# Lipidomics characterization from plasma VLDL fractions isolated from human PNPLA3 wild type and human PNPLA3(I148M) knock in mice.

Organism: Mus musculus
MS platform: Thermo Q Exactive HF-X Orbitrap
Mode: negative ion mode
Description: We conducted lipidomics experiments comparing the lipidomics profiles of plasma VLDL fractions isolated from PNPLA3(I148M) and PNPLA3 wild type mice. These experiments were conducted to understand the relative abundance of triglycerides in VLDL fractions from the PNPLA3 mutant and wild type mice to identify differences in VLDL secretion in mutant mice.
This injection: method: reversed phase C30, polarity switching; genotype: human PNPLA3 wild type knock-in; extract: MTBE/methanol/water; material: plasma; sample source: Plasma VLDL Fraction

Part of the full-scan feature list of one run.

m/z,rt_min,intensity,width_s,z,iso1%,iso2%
341.1082,22.77,1.0e5,15,-,-,-
208.0493,22.77,1.0e5,7,-,-,-
559.4401,22.77,9.1e4,10,-,-,-
224.9245,22.78,1.8e5,8,-,-,-
551.5418,22.78,1.8e5,15,-,-,-
300.0816,22.78,1.8e5,11,-,-,-
691.6987,22.78,1.8e5,11,-,-,-
578.8695,22.78,1.7e5,8,-,-,-
579.5730,22.78,1.6e5,12,-,-,-
593.5890,22.78,1.6e5,9,-,-,-
511.4739,22.78,1.6e5,21,-,-,-
321.9440,22.78,1.6e5,6,-,-,-
650.6549,22.78,1.6e5,9,-,-,-
292.0904,22.78,1.5e5,33,-,-,-
308.9164,22.78,1.5e5,10,-,-,-
414.1249,22.78,1.3e5,22,-,-,-
707.6934,22.78,1.3e5,33,1,70,-
400.9100,22.78,1.3e5,7,-,-,-
737.5818,22.78,1.3e5,18,-,-,-
334.9978,22.78,1.3e5,11,-,-,-
253.0890,22.78,1.2e5,22,-,-,-
719.7305,22.78,1.2e5,11,-,-,-
304.1265,22.78,1.2e5,6,-,-,-
435.8950,22.78,1.1e5,4,-,-,-
267.0104,22.78,1.1e5,15,-,-,-
246.1210,22.78,1.1e5,5,-,-,-
407.1458,22.78,1.0e5,11,-,-,-
733.7457,22.78,1.0e5,9,-,-,-
735.7249,22.78,1.0e5,22,-,-,-
383.3535,22.78,1.0e5,14,-,-,-
542.8555,22.78,9.2e4,19,-,-,-
212.9876,22.80,1.9e5,7,-,-,-
204.9700,22.80,1.8e5,11,-,-,-
656.8863,22.80,1.7e5,17,-,-,-
539.5052,22.80,1.5e5,9,-,-,-
623.5993,22.80,1.5e5,10,-,-,-
213.0990,22.80,1.4e5,10,-,-,-
651.6311,22.80,1.4e5,8,-,-,-
225.8971,22.80,1.4e5,10,-,-,-
286.0271,22.80,1.2e5,8,-,-,-
506.8729,22.80,1.2e5,10,-,-,-
400.1092,22.80,1.1e5,16,-,-,-
317.9656,22.80,1.0e5,45,-,-,-
1011.8733,22.80,9.7e4,7,-,-,-
264.0950,22.80,8.5e4,6,-,-,-
227.1149,22.80,8.4e4,11,-,-,-
239.0734,22.80,8.1e4,8,-,-,-
485.1617,22.80,7.4e4,9,-,-,-
218.0780,22.81,1.7e5,28,-,-,-
762.6029,22.81,1.6e5,32,-,-,-
743.5959,22.81,1.6e5,24,-,-,-
386.1299,22.81,1.3e5,17,-,-,-
727.6003,22.81,1.2e5,26,-,-,-
713.6214,22.81,1.2e5,11,-,-,-
538.9605,22.81,1.2e5,10,-,-,-
262.9896,22.81,1.2e5,5,-,-,-
486.4238,22.81,1.1e5,48,-,-,-
294.0977,22.81,1.1e5,15,-,-,-
229.0508,22.81,1.1e5,5,-,-,-
361.1484,22.81,1.0e5,10,-,-,-
469.4266,22.81,1.0e5,10,-,-,-
303.1316,22.81,1.0e5,7,-,-,-
521.9146,22.83,1.4e5,11,-,-,-
1029.8741,22.83,1.3e5,10,-,-,-
286.1159,22.83,1.2e5,13,-,-,-
371.1687,22.83,9.4e4,34,-,-,-
427.1068,22.83,8.7e4,11,-,-,-
248.9376,22.85,1.8e5,11,-,-,-
249.1497,22.85,1.3e5,61,-,-,-
542.4863,22.85,1.2e5,9,-,-,-
680.6646,22.85,9.4e4,6,-,-,-
269.1401,22.85,9.2e4,19,-,-,-
625.5771,22.86,1.3e5,55,-,-,-
456.8981,22.86,1.1e5,35,-,-,-
594.9639,22.87,1.4e5,40,-,-,-
852.9648,22.87,1.4e5,27,-,-,-
779.7500,22.87,1.3e5,80,-,-,-
236.1055,22.87,1.3e5,22,-,-,-
229.9374,22.87,8.0e4,19,-,-,-
863.8433,22.90,1.3e5,81,-,-,-
556.8716,22.90,9.3e4,12,-,-,-
681.6403,22.90,7.9e4,9,-,-,-
494.8527,22.90,7.5e4,12,-,-,-
494.9706,22.93,9.8e4,6,-,-,-
362.8761,22.93,8.6e4,16,-,-,-
249.2194,22.93,8.5e4,6,-,-,-
517.9222,22.93,6.7e4,6,-,-,-
248.7302,22.95,1.4e5,16,-,-,-
525.4713,22.95,9.6e4,4,-,-,-
756.9453,22.98,9.7e4,8,-,-,-
262.1236,22.98,8.9e4,7,-,-,-
334.9975,23.01,6.6e4,6,-,-,-
385.1346,23.02,8.7e4,16,-,-,-
219.1095,23.02,6.6e4,7,-,-,-
393.1304,23.02,5.4e4,8,-,-,-
253.0891,23.04,9.9e4,11,-,-,-
724.8746,23.04,8.8e4,10,-,-,-
245.9890,23.04,7.7e4,6,-,-,-
384.0836,23.05,1.0e5,14,-,-,-
458.8950,23.07,1.0e5,15,-,-,-
919.9062,23.07,9.5e4,12,-,-,-
506.8723,23.07,7.6e4,8,-,-,-
482.4665,23.08,1.2e5,29,-,-,-
508.8938,23.08,8.9e4,19,-,-,-
653.6087,23.08,8.0e4,11,-,-,-
265.1477,23.08,6.6e4,8,-,-,-
255.1098,23.08,6.4e4,11,-,-,-
440.4192,23.10,8.4e4,27,-,-,-
522.9112,23.11,1.2e5,20,-,-,-
262.9895,23.11,9.4e4,12,-,-,-
208.0494,23.11,6.9e4,24,-,-,-
276.1037,23.12,1.0e5,29,-,-,-
677.6824,23.12,9.4e4,16,-,-,-
246.1212,23.12,9.2e4,11,-,-,-
733.7456,23.12,7.1e4,7,-,-,-
891.8737,23.14,1.1e5,23,-,-,-
426.9511,23.14,1.0e5,52,-,-,-
780.7528,23.14,9.2e4,17,-,-,-
266.9102,23.14,8.7e4,9,-,-,-
401.9258,23.14,8.5e4,4,-,-,-
286.1160,23.14,8.4e4,6,-,-,-
403.1592,23.14,7.5e4,12,-,-,-
529.4718,23.15,9.7e4,15,-,-,-
383.3533,23.15,8.5e4,12,-,-,-
400.1089,23.15,7.5e4,10,-,-,-
334.9974,23.15,5.9e4,7,-,-,-
249.1204,23.17,9.6e4,5,-,-,-
421.9426,23.17,7.5e4,11,-,-,-
593.5888,23.18,9.8e4,15,-,-,-
510.4978,23.18,7.7e4,20,-,-,-
372.1271,23.18,6.7e4,5,-,-,-
492.8560,23.20,8.4e4,11,-,-,-
315.1427,23.20,8.2e4,6,-,-,-
572.8876,23.21,1.0e5,43,-,-,-
585.5349,23.21,8.5e4,12,-,-,-
429.1358,23.23,8.6e4,12,-,-,-
243.0603,23.24,9.5e4,57,-,-,-
484.4464,23.24,8.5e4,11,-,-,-
212.9105,23.24,8.4e4,28,-,-,-
486.4241,23.26,1.2e5,11,-,-,-
213.0991,23.26,9.0e4,51,-,-,-
570.8905,23.26,7.7e4,26,-,-,-
586.8383,23.26,7.7e4,16,-,-,-
756.9463,23.26,7.6e4,8,-,-,-
506.8728,23.26,5.9e4,8,-,-,-
486.9525,23.27,9.1e4,14,-,-,-
285.9674,23.27,8.4e4,14,-,-,-
402.9852,23.29,1.1e5,14,-,-,-
399.9600,23.30,1.1e5,33,-,-,-
556.8717,23.30,8.4e4,11,-,-,-
490.8590,23.30,7.9e4,20,-,-,-
294.9531,23.30,7.6e4,8,-,-,-
444.9741,23.30,6.9e4,8,-,-,-
472.9134,23.30,6.6e4,8,-,-,-
542.4862,23.32,1.3e5,70,-,-,-
344.0909,23.32,9.4e4,40,-,-,-
333.9385,23.32,8.2e4,13,-,-,-
266.9104,23.32,6.6e4,5,-,-,-
253.0890,23.33,9.3e4,7,-,-,-
568.8915,23.33,7.9e4,9,-,-,-
525.4714,23.33,7.8e4,7,-,-,-
808.7827,23.33,7.3e4,6,-,-,-
219.0983,23.33,6.5e4,8,-,-,-
567.5370,23.36,7.5e4,10,-,-,-
588.8357,23.37,1.0e5,22,-,-,-
358.0868,23.37,9.7e4,8,-,-,-
621.6196,23.37,9.2e4,7,-,-,-
258.1213,23.37,7.7e4,10,-,-,-
458.8947,23.39,1.1e5,41,-,-,-
334.9979,23.39,8.9e4,8,-,-,-
221.1544,23.39,8.9e4,11,-,-,-
737.5825,23.39,8.5e4,14,-,-,-
250.1602,23.39,8.1e4,19,-,-,-
262.9896,23.39,8.0e4,16,-,-,-
249.0093,23.40,1.6e5,8,-,-,-
492.8561,23.40,1.2e5,10,-,-,-
426.9852,23.40,1.1e5,84,-,-,-
265.1479,23.40,7.1e4,7,-,-,-
484.9551,23.42,1.6e5,53,-,-,-
248.8266,23.42,9.7e4,19,-,-,-
375.1641,23.43,9.9e4,13,-,-,-
267.0104,23.43,9.4e4,8,-,-,-
578.8699,23.43,7.5e4,11,-,-,-
386.1298,23.45,1.1e5,27,-,-,-
262.1237,23.45,9.3e4,19,-,-,-
325.0341,23.45,8.2e4,10,-,-,-
248.7307,23.46,1.3e5,11,-,-,-
313.0466,23.46,1.2e5,56,-,-,-
264.9344,23.46,1.0e5,29,-,-,-
542.8552,23.46,8.3e4,9,-,-,-
229.1081,23.46,7.8e4,14,-,-,-
522.9113,23.46,7.2e4,5,-,-,-
249.0229,23.48,1.5e5,12,-,-,-
793.6302,23.48,1.1e5,85,-,-,-
494.9709,23.48,1.1e5,27,-,-,-
394.9759,23.48,8.5e4,9,-,-,-
269.1401,23.49,1.3e5,7,-,-,-
467.9478,23.49,8.1e4,6,-,-,-
390.8698,23.49,7.4e4,5,-,-,-
454.4357,23.51,1.2e5,19,-,-,-
